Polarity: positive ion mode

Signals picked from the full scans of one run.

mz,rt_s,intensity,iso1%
465.771,22,2.0e0,-
130.971,23,5.4e1,-
142.959,23,1.6e1,-
186.963,24,4.2e1,-
130.017,24,8.4e0,-
275.096,24,2.0e0,-
114.976,24,9.5e0,-
112.941,25,2.0e0,-
139.027,25,1.8e1,-
106.998,25,5.1e0,-
234.957,26,7.5e0,-
130.020,26,9.4e0,-
408.817,27,4.1e0,-
137.053,27,2.0e0,-
107.071,28,4.1e0,-
125.974,28,3.0e0,-
304.900,29,4.1e0,-
130.971,29,6.2e1,-
118.937,29,1.1e1,-
156.963,29,9.1e0,-
143.963,30,3.4e1,-
101.959,30,5.0e0,-
159.965,30,1.4e1,-
102.084,31,4.1e0,-
114.970,31,9.5e0,-
275.888,31,5.9e0,-
101.046,32,1.2e1,-
103.952,32,2.0e0,-
113.966,33,2.7e1,-
165.091,33,3.0e0,-
124.950,34,4.1e0,-
224.001,34,4.1e0,-
130.970,34,6.2e1,-
113.970,36,2.3e1,-
102.098,36,6.1e0,-
102.087,36,6.8e0,-
160.980,38,2.0e0,-
146.165,40,2.5e1,-
117.937,41,2.3e1,-
133.000,42,6.2e1,-
